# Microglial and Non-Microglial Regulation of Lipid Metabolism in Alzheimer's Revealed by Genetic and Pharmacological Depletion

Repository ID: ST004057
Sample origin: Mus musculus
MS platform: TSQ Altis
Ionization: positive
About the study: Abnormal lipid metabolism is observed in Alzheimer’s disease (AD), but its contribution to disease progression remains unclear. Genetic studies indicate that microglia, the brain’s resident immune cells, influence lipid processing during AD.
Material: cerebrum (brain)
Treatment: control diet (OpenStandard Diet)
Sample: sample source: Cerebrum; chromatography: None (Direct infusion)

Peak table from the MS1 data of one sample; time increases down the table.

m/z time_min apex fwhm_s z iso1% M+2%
636.9 5.12 1.4e5 7 - - -
906.5 5.13 1.7e5 7 - - -
948.1 5.13 1.6e5 9 - - -
946.5 5.16 1.6e5 21 - - -
987.3 5.16 1.4e5 266 - - -
976.0 5.17 1.6e5 14 - - -
970.2 5.17 1.6e5 9 - - -
955.2 5.17 1.5e5 252 - - -
608.2 5.18 1.5e5 263 - - -
925.5 5.18 1.4e5 10 - - -
865.1 5.21 1.0e5 5 - - -
975.6 5.26 1.6e5 279 - - -
996.4 5.26 1.6e5 6 - - -
607.1 5.28 1.5e5 18 - - -
663.9 5.29 1.5e5 12 - - -
989.1 5.30 1.6e5 14 - - -
982.3 5.30 1.5e5 6 - - -
666.6 5.30 1.4e5 18 - - -
652.1 5.33 1.7e5 4 - - -
977.2 5.34 1.6e5 11 - - -
611.0 5.34 1.4e5 6 - - -
994.4 5.36 1.6e5 10 - - -
964.3 5.36 1.6e5 8 - - -
888.5 5.37 1.4e5 7 - - -
987.2 5.41 1.6e5 8 - - -
684.4 5.42 1.6e5 12 - - -
997.0 5.42 1.6e5 8 - - -
636.0 5.42 1.4e5 4 - - -
991.8 5.45 1.7e5 11 - - -
640.2 5.46 1.6e5 28 - - -
949.3 5.46 1.5e5 22 - - -
976.0 5.48 1.5e5 6 - - -
650.8 5.48 1.4e5 10 - - -
938.2 5.49 1.6e5 6 - - -
947.1 5.49 1.3e5 7 - - -
606.8 5.50 1.6e5 6 - - -
607.7 5.52 1.5e5 18 - - -
606.2 5.56 1.2e5 6 - - -
718.8 5.57 1.6e5 6 - - -
666.1 5.61 1.4e5 13 - - -
641.9 5.64 1.6e5 3 - - -
608.2 5.64 1.3e5 5 - - -
993.5 5.65 1.6e5 32 - - -
865.1 5.65 1.3e5 10 - - -
626.1 5.66 1.1e5 5 - - -
992.5 5.72 1.6e5 7 - - -
656.9 5.72 1.4e5 9 - - -
976.3 5.73 1.6e5 24 - - -
636.0 5.74 1.6e5 14 - - -
653.9 5.77 1.5e5 7 - - -
949.3 5.80 1.6e5 7 - - -
965.1 5.81 1.4e5 6 - - -
628.2 5.82 1.6e5 10 - - -
926.1 5.84 1.1e5 6 - - -
919.2 5.85 1.6e5 8 - - -
938.2 5.86 1.6e5 14 - - -
663.0 5.88 1.5e5 12 - - -
608.1 5.92 1.3e5 13 - - -
621.9 5.95 1.2e5 5 - - -
642.2 6.00 1.5e5 11 - - -
936.8 6.00 1.4e5 6 - - -
944.3 6.01 1.6e5 18 - - -
949.3 6.01 1.3e5 5 - - -
684.2 6.01 1.2e5 10 - - -
888.2 6.03 1.7e5 8 - - -
920.8 6.03 1.6e5 7 - - -
974.1 6.04 1.3e5 7 - - -
990.2 6.05 1.4e5 6 - - -
918.7 6.08 1.6e5 11 - - -
610.1 6.08 1.5e5 14 - - -
628.8 6.09 1.5e5 8 - - -
953.1 6.11 1.4e5 6 - - -
987.8 6.13 1.6e5 3 - - -
982.0 6.17 1.5e5 19 - - -
713.1 6.17 1.3e5 10 - - -
932.1 6.19 1.6e5 7 - - -
726.2 6.19 1.6e5 6 - - -
652.2 6.20 1.5e5 7 - - -
690.1 6.23 1.6e5 6 - - -
960.4 6.25 1.6e5 8 - - -
976.7 6.27 1.6e5 13 - - -
978.2 6.28 1.6e5 5 - - -
664.6 6.32 1.6e5 6 - - -
668.7 6.33 1.4e5 10 - - -
919.3 6.39 1.7e5 4 - - -
909.0 6.39 1.4e5 10 - - -
977.0 6.43 1.6e5 10 - - -
648.1 6.44 1.7e5 7 - - -
624.7 6.44 1.3e5 7 - - -
933.4 6.63 1.4e5 6 - - -
636.0 6.67 1.2e5 8 - - -
889.0 6.68 1.6e5 8 - - -
619.7 6.69 1.5e5 6 - - -
920.0 6.72 1.6e5 6 - - -
663.8 6.73 1.6e5 5 - - -
640.0 6.75 1.5e5 10 - - -
935.1 6.83 1.6e5 5 - - -
666.7 6.83 1.6e5 10 - - -
608.6 6.83 1.5e5 15 - - -
947.3 6.84 1.6e5 11 - - -
639.1 6.91 1.6e5 9 - - -
